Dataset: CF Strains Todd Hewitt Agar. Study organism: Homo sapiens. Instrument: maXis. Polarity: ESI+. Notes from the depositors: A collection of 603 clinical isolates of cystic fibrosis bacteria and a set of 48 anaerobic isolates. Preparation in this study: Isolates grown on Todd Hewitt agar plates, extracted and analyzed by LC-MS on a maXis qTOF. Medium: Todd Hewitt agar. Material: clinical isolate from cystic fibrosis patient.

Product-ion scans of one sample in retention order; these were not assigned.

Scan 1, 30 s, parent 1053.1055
strong (>30%): 922.0090
medium (5-30%): 923.0103 132.1007 924.0143
weak (<5%): 449.1544 785.0890 86.0968 927.4615 446.1872 925.0412

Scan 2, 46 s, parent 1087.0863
strong (>30%): 922.0082
medium (5-30%): 923.0106 166.0862 120.0815 924.0261 262.1323
weak (<5%): 428.1801 844.6577 248.1089 167.0897 923.2438

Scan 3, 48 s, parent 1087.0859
strong (>30%): 922.0105 923.0132
medium (5-30%): 166.0859 188.0665 167.0894 921.6513 700.0698 362.1797 924.0150 876.0732
weak (<5%): 922.2158 921.9025 924.5340 923.2082

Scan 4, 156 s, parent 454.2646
strong (>30%): 215.1388 244.1299 129.1014 454.2624
medium (5-30%): 156.0773 136.0636 147.0771 130.0456 240.1337 180.0755 116.0694 337.1946 217.1042 110.0705

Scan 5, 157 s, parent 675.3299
strong (>30%): 675.3287
medium (5-30%): 241.1290 658.3081 546.2963 303.1295 341.2200 269.1292 230.1130 312.1386 274.1421 217.0838 285.1174 383.1963 529.2645

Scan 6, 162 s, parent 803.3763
strong (>30%): 803.3752 472.2409
medium (5-30%): 473.2432 373.1809 332.1454 245.0745 474.2426 316.1425 244.1291 444.2469 445.2577 240.1318 569.2824 258.1387

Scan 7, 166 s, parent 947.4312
strong (>30%): 947.4310
medium (5-30%): 603.2988 732.3146 713.3054 351.1949 731.3234 244.1271 209.0954 452.2039 318.1312 943.9763 714.2985 945.4090 709.2416

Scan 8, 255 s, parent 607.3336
strong (>30%): 230.1128
medium (5-30%): 360.1968 337.2208 213.1625 231.1161 399.2002 136.0758 185.1591 213.0902 229.1538 116.0704 592.3488 263.1355 199.1473

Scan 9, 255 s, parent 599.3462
strong (>30%): 360.1905
medium (5-30%): 217.1333 263.1385 361.1926 245.1297 459.2077 215.1436 340.1318 126.0545 230.1155 229.1537 197.1274 487.1942 510.3332

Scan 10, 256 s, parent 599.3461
strong (>30%): 360.1906
medium (5-30%): 361.1930 444.2429 264.1416 217.1332 263.1383 340.1359 498.2829 296.2022 245.1259 397.2367 215.1393 487.2025 244.1227

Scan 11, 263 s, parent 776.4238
strong (>30%): 245.1133 725.4154
medium (5-30%): 246.1123 583.3244 244.1306 726.4186 331.1609 584.3293 708.3955 230.1109 707.4072 213.1216 383.2184 373.1709

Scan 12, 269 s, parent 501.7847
strong (>30%): 229.1537 185.1641 213.1595 383.2283 217.1340 230.1582 245.1292 384.2329 211.1412
medium (5-30%): 399.2018 263.1369 302.1412 136.0754 127.0883

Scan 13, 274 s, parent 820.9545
strong (>30%): 360.1930 361.1952
medium (5-30%): 707.8995 263.1417 460.2823 362.1956 707.3976 245.1087 325.1837 708.3975 344.1817 360.0608 138.0886 526.8312

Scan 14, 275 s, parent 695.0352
strong (>30%): 360.1908
medium (5-30%): 226.1182 628.0005 245.1131 173.1274 628.6736 453.2506 229.1521 583.3187 201.1271 314.1814 116.0715 428.7479 565.5938

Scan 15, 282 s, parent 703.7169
strong (>30%): 245.1120 155.1175 200.1370
medium (5-30%): 638.3561 472.2814 622.3188 86.0986 360.1851 244.1291 633.3116 661.0998 576.9486 405.2177 416.2280

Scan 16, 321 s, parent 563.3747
strong (>30%): 563.3748
medium (5-30%): 398.9402 311.2041 447.2734 398.0870 186.9758 152.0138 209.1269 340.1442 295.3704 263.0150 428.0115 259.0440 314.9431

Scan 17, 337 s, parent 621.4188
strong (>30%): 621.4204
medium (5-30%): 242.0252 187.9940 427.0048 150.9740 342.8519 176.0315 215.1243 367.0616 85.0616 540.0087 135.0107 149.0093 185.0293

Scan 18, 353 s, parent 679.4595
strong (>30%): 679.4580
medium (5-30%): 439.0045 169.0183 254.2302 176.0604 347.0422 279.1690 316.1508 438.0429 386.4725 467.1783 490.9682 426.0767 576.0236

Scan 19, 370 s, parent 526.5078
strong (>30%): 437.1919
medium (5-30%): 241.9786 112.9931 130.9986 165.9696 119.1001 309.8939 362.8724 395.0151 132.9902 249.9251 468.1584 306.9683 193.1170

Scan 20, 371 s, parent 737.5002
strong (>30%): 737.4998
medium (5-30%): 437.1957 438.1965 475.0126 344.1661 490.9766 467.4745 157.0972 526.1175 556.8202 440.9974 454.4911 151.0349 581.5901

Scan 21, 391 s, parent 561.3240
strong (>30%): 561.3252
medium (5-30%): 394.1154 516.3240 427.2140 395.4735 164.9264 241.9446 423.0496 304.1120 515.3202 421.0771 177.0139 516.3782 454.9577

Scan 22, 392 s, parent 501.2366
strong (>30%): 335.1534 409.1894 317.1425 353.1618 336.1534
medium (5-30%): 410.1914 354.1622 112.9932 318.1423 282.0594 411.1987 292.0759 187.9529 318.8037

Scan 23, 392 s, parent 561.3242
strong (>30%): 561.3232
medium (5-30%): 515.3165 81.0704 553.7712 516.3160 469.1932 149.0068 472.7204 373.2189 401.0914 327.9803 505.1782 410.9692 455.4329

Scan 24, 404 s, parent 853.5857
strong (>30%): 853.5869
medium (5-30%): 194.9919 435.1105 469.8979 223.0466 697.0282 117.0911 184.0706 705.0233 566.4738 447.2735 151.0033 799.0314 169.0184

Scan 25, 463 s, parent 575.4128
strong (>30%): 575.4137
medium (5-30%): 176.0315 344.2278 145.0490 271.0876 391.2316 331.0187 305.9732 315.2009 118.9896 157.0899 392.9872 189.0338 210.1171

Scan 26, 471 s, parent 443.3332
strong (>30%): 443.3332
medium (5-30%): 283.2569 396.1063 363.7022 358.8281 286.1473 165.0847 384.3455 440.4156 165.1179 284.2672 322.9986 432.2332 400.1760

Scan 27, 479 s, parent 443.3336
strong (>30%): 443.3325
medium (5-30%): 130.9987 135.0015 176.1212 164.8831 181.1373 389.3308 231.0591 255.1345 400.9999 166.9881 311.2920 352.9855 184.0679

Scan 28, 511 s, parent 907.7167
strong (>30%): 465.3554
medium (5-30%): 466.3589 242.2809 243.2793 586.2263 191.8292 852.6965 664.4648 663.4597 759.4795 503.2142 286.0937 543.1522 904.7179

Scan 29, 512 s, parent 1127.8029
strong (>30%): 465.3541 466.3563
medium (5-30%): 467.3556 468.4449 679.4172 465.6674 413.6859 369.3503 177.0722 680.4268 430.9203 233.2642 728.7400 301.2869

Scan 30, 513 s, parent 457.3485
strong (>30%): 457.3508
medium (5-30%): 116.0717 343.2240 411.2799 147.0816 206.2023 326.2513 387.2197 295.2326 186.0910 176.0553 139.1090 412.6760 440.4182

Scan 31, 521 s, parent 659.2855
strong (>30%): 659.2908 495.2685
medium (5-30%): 551.3283 551.3226 439.2035 527.3000 255.9927 582.2224 231.0471 453.9157 175.0360 461.3023 470.2733 551.3931

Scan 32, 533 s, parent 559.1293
strong (>30%): 559.1298
medium (5-30%): 373.0927 362.0062 223.0692 188.0649 228.9007 299.9528 287.0092 301.0556 374.1184 220.2234 224.0692 358.0796 517.9973

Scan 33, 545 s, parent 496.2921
strong (>30%): 496.2903
medium (5-30%): 331.1643 176.1131 307.1040 327.2280 169.9810 189.0118 243.1148 169.8981 494.5599 173.0975 137.0951 336.3199 208.1706

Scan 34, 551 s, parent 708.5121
strong (>30%): 607.3926 663.4525 495.2675 551.3300 669.5052
medium (5-30%): 552.3283 496.2635 608.3971 664.4525 564.0920 609.3854 663.8284 278.3461 669.6133

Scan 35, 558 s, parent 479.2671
strong (>30%): 479.2643
medium (5-30%): 198.1495 121.1022 325.8523 217.0281 315.0241 154.0870 322.3487 380.2371 116.9728 254.8676 131.1602 157.1147 158.9640

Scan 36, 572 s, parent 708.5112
strong (>30%): 607.3896 551.3257 663.4529 608.3909 664.4542 495.2650 552.3310
medium (5-30%): 439.2079 496.2646 609.3933 553.3360 708.5137 157.1246 551.4497

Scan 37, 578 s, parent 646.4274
strong (>30%): 646.4260
medium (5-30%): 234.1481 586.4016 644.4097 137.0682 534.3050 535.3058 608.4915 280.1533 132.0975 382.9317 138.0767 474.2839 105.0672

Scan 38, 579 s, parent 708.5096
strong (>30%): 607.3881 663.4495 551.3270 552.3286 495.2654 608.3929 664.4554
medium (5-30%): 496.2677 609.4007 665.4581 551.3986 439.2010 440.2111 331.2026

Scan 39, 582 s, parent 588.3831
strong (>30%): 588.3818
medium (5-30%): 352.8396 118.0935 80.9523 116.0737 365.1177 200.9493 345.0896 550.9771 565.3860 527.3132 194.1156 585.4265 114.8753

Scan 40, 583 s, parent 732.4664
strong (>30%): 687.4380 732.4606 371.1592
medium (5-30%): 688.4436 591.5479 730.4531 196.1287 107.9682 87.0430 270.1521 567.7185 728.4890 288.1590 613.5089

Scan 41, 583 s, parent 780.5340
strong (>30%): 663.4518 608.3970 495.2671 607.3849
medium (5-30%): 551.3263 664.4576 552.3328 355.0675 118.0876 589.3826 504.3560 609.3817 162.9944 780.5338

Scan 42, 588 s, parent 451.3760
strong (>30%): 413.2671
medium (5-30%): 189.0117 301.1376 449.1906 210.1115 414.2658 150.0936 137.0924 451.3701 152.0949 171.0075 190.0191 190.8998 399.2147

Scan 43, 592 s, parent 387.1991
strong (>30%): 149.0245
medium (5-30%): 341.1981 387.1975 150.0496 91.1017 95.0892 159.1872 283.1523 121.0235 208.9085 385.3302 184.8914 385.2758 167.0265

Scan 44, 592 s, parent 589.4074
strong (>30%): 199.1300
medium (5-30%): 587.5473 190.1176 286.1454 488.2015 254.0147 200.1357 245.1173 413.2616 127.0338 189.0173 185.1049 326.2150 310.3073

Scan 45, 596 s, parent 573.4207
strong (>30%): 573.4193 461.2961 248.0858 331.2318
medium (5-30%): 265.1278 443.2844 519.2601 337.2579 266.1387 228.1583 177.0827 248.1219 462.2966 349.1899

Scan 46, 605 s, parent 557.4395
strong (>30%): 557.4395
medium (5-30%): 184.8873 555.3797 284.8169 330.7555 457.2813 382.2761 138.9100 510.1107 414.8723 158.9695 357.2117 205.1051 226.9473

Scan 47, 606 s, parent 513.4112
strong (>30%): 513.4134
medium (5-30%): 257.2635 298.8523 184.8889
weak (<5%): 244.8448 406.3804 176.0663 199.1838 475.3005 327.8260 186.8855 351.2587 197.0824 299.2785

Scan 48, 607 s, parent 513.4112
strong (>30%): 513.4109
weak (<5%): 511.3977 184.8849 411.3077 485.9422 181.9514 175.0306 334.3651 471.2988 345.1628 336.2189 176.0604 244.8227 313.1852

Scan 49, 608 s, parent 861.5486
strong (>30%): 527.2988 471.2367 415.1764 675.3511 581.2344 472.2425 563.2314 416.1748 637.2959
medium (5-30%): 528.3010 732.4167 582.2371 861.5447 693.3560

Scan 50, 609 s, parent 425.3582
strong (>30%): 425.3595
medium (5-30%): 184.8822 320.7768 109.0617 412.3607
weak (<5%): 185.8848 379.2379 315.3067 423.3197 289.1278 282.9617 363.3878 199.0854 366.0186

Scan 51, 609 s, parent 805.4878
strong (>30%): 527.3032 415.1748 471.2394
medium (5-30%): 581.2388 528.2983 563.2332 449.2601 203.1421 689.5486 529.3047 675.3389 106.0845 473.2270 731.6190

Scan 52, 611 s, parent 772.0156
strong (>30%): 772.0146 316.7096 362.9219 769.4402 769.5338 175.1290 206.1422 409.2359 620.4271 570.3223 200.1217 87.0448 215.1463 353.1647

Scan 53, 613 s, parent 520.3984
strong (>30%): 250.1418 296.1499
medium (5-30%): 191.1094 209.1214 297.1501 520.4022 251.1491 517.4908 338.0618 97.0670 275.3034 149.0992 208.1337 336.2331

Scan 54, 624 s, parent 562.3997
strong (>30%): 307.1081 363.1703 419.2318 282.2766 559.5161 310.3110 559.4742 560.3813 559.3809
medium (5-30%): 308.1119 562.3931 364.1755 475.3011 281.2888

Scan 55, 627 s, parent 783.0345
strong (>30%): 87.0429 200.1240 261.1618 203.1272 663.4534 258.1558 664.4535 783.0451
medium (5-30%): 429.2759 175.1414 669.5678 145.0938 336.1531 728.5102

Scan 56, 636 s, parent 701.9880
strong (>30%): 699.4524 157.1232 698.9476 700.4587 215.1647 429.2976 233.1821 226.9477 235.1655 429.2693 663.0190 276.8323 177.1250 669.4328

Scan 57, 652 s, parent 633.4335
strong (>30%): 633.4321 631.3992
medium (5-30%): 90.9774 241.0770 523.3138 521.3095 158.9612 265.1152 461.1190 631.5919 611.1736 320.2150 575.4952 630.4954

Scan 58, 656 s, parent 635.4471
strong (>30%): 635.4510 633.4327
medium (5-30%): 521.3118 524.3178 226.9515 523.3275 522.3120 394.9089 350.3389 162.0240 215.1611 632.5082 525.3209 500.4268

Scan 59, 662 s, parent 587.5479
strong (>30%): 587.5448
medium (5-30%): 158.9635 176.0674 162.0417 251.0517 585.5287 101.0935 175.0300 520.2662 233.1792 489.2214 410.6832 485.3378 132.9857

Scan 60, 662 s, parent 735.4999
strong (>30%): 735.4963 239.0873
medium (5-30%): 733.4713 732.4379 193.0826 675.4733 158.9629 240.1054 106.9647 669.5413 90.9766 226.9528 526.2659 509.9301

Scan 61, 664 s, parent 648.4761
strong (>30%): 137.0674 535.3129 378.2254 490.3462 211.0640 275.1685 286.1440 176.1109 116.0889 174.2009 226.1212 360.2141 587.4266 462.2870

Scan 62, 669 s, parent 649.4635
strong (>30%): 647.4422 649.4619
medium (5-30%): 537.3347 647.5360 213.0742 176.0651 246.1120 137.0663 589.4415 211.0567 646.9274 462.3188 229.0653 292.8170

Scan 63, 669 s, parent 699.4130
strong (>30%): 699.4113 645.3629
medium (5-30%): 589.3005 226.9531 87.0568 301.1605 646.3713 657.4615 478.0470 127.0136 630.1548 243.9432 339.3344 683.9793

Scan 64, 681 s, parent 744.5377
strong (>30%): 744.5385
medium (5-30%): 742.5223 262.1387 251.0926 684.5184 589.2983 632.4048 309.1399 454.5124 645.3622 685.5065 87.0486 308.1501 646.3720

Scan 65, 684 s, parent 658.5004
strong (>30%): 658.5010 656.4878
medium (5-30%): 544.3577 216.9240 546.3749 434.2547 226.9569 90.9753 589.4767 545.3616 358.9383 432.2592 176.0424 189.0780

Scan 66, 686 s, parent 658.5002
strong (>30%): 658.5005 656.4872 544.3592 546.3723
medium (5-30%): 226.9502 547.3771 421.0701 434.2540 135.0110 432.2266 500.7878 183.9496 206.8929 303.1499

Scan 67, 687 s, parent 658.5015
strong (>30%): 658.5007 656.4836
medium (5-30%): 546.3767 416.2382 544.3642 225.0782 432.2315 216.9215 547.3798 545.3800 302.1057 218.9170 153.0848 158.9667

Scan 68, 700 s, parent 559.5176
strong (>30%): 559.5170
medium (5-30%): 226.9506 298.0212 557.4758 158.9633 216.9212 218.9230 219.0922 200.8229 286.0335 557.4334 144.0740 256.9575 282.2770

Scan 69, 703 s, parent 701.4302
strong (>30%): 701.4305
medium (5-30%): 699.4517 698.4525 86.1006 300.9726 481.3040 158.9616 698.9426 675.9554 319.2051 441.2484 499.3776 563.5026 646.3616

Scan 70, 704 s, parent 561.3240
strong (>30%): 559.3749 561.3243
medium (5-30%): 559.5144 515.3216 516.3110 559.2999 299.3296 309.3272 163.1441 457.2544 310.3244 528.7245 199.1441 544.9183

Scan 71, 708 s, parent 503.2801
strong (>30%): 503.2799 457.2743
medium (5-30%): 501.0016 339.1842 319.0450 280.9787 369.2010 500.5195 102.9668 445.1149 277.0109 371.1659 247.2360 501.3748

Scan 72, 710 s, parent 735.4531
strong (>30%): 735.4510
medium (5-30%): 362.9236 287.1742 341.0361 586.4289 123.1145 158.9617 90.9748 324.3187 733.5549 530.3813 486.2188 153.1116 670.5090

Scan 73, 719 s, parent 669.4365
strong (>30%): 669.4387
medium (5-30%): 283.2653 226.9522 530.3979 301.9188 338.9545 434.1126 90.9829 397.3585 230.9839 586.4150 306.1893 330.9325 654.3065

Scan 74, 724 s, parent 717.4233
strong (>30%): 497.2773 498.2862 717.4258
medium (5-30%): 90.9773 186.1316 215.1436 442.2290 151.1109 338.8993 157.1249 499.2742 107.9663 134.0217 713.4308

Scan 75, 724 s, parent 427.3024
strong (>30%): 427.3021 158.9629 226.9490
medium (5-30%): 290.9596 195.1253 230.0390 130.1606 176.0584 252.8789 162.0544 218.9156 301.1453 425.3640 267.9450

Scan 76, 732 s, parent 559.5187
strong (>30%): 559.5164 226.9527 216.9220
medium (5-30%): 90.9772 262.2621 457.2769 158.9654 447.2039 162.0448 298.9789 515.3245 519.2938 407.0109 282.2945

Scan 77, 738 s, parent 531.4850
strong (>30%): 531.4825
medium (5-30%): 90.9750 135.0026 158.9625 226.9538 395.2249 281.8862 162.0492 400.3395 190.0547 191.1745 330.3103 528.5075 200.9472

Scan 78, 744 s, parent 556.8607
strong (>30%): 158.9621 226.9509 216.9222
medium (5-30%): 90.9767 80.9489 148.0308 162.9897 200.9497 495.0830 162.0495 268.9550 218.9259 252.9613 177.1201

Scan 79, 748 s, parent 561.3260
strong (>30%): 561.3182 559.3809 559.5145
medium (5-30%): 515.3143 120.9855 158.9629 226.9489 263.9991 516.3301 559.5785 371.1591 433.2172 513.3528 176.0708

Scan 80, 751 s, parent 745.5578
strong (>30%): 745.5585
medium (5-30%): 226.9526 633.4294 135.0038 216.9434 551.5096 476.9919 633.4783 378.9129 270.9797 634.4388 234.1731 218.9243 703.4282

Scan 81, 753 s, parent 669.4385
strong (>30%): 669.4370 226.9518 176.0672
medium (5-30%): 158.9603 132.9860 203.1850 482.3260 294.9443 185.1785 604.5185 179.9783 159.9635 537.2393 599.9717

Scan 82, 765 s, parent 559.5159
strong (>30%): 559.5201 515.3207 216.9279 226.9518 158.9617 162.0513
medium (5-30%): 218.9190 557.4376 82.9446 513.4157 326.6574 522.5275 90.9748 238.9459

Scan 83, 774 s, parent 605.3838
strong (>30%): 537.3936 538.3988 603.4088
medium (5-30%): 196.9962 565.4399 567.4554 539.4005 447.2665 605.3854 475.3360 140.9607 176.0662 133.0846 403.9802

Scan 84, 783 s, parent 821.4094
strong (>30%): 685.4329 686.4364
medium (5-30%): 687.4421 685.5261 156.1397 691.0274 163.1013 427.3996 226.9468 402.7298 818.5875 163.1216 158.1882 546.7445

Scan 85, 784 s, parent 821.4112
strong (>30%): 685.4376 686.4396
medium (5-30%): 687.4401 345.7337 158.1181 156.1574 158.0928 264.1779 156.1028 683.0256 753.4457
weak (<5%): 158.9621 708.5137 726.4716

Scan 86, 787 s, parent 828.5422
strong (>30%): 166.0980
medium (5-30%): 685.4375 663.4445 124.0881 165.1174 167.0971 226.9492 167.1210 292.8243 139.1208 300.9764 824.5591 190.9219 453.2217

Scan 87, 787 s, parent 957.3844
strong (>30%): 226.9517
medium (5-30%): 685.4395 294.9325 158.9635 686.1658 87.0422 225.9300 252.8819 287.1878 260.0449 63.9574 296.3009 227.9561 393.2281

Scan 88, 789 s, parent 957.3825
strong (>30%): 226.9498
medium (5-30%): 294.9380 685.4331 158.9640 430.9372 252.8759 296.9959 686.4390 299.2957 296.1401 129.0562 216.9260 651.8574 295.9998

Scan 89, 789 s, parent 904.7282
strong (>30%): 242.2832 663.4562
medium (5-30%): 243.2866 607.3889 241.1760 362.9273 498.8914 664.4612 226.9478 685.4348 240.2336 244.1843 904.7260 551.3326

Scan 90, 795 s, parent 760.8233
strong (>30%): 226.9520 216.9234
medium (5-30%): 422.8845 352.8969 420.8852 354.8873 362.9236 218.9188 624.7776 294.9386 102.0713 429.0861 90.9791 99.0651
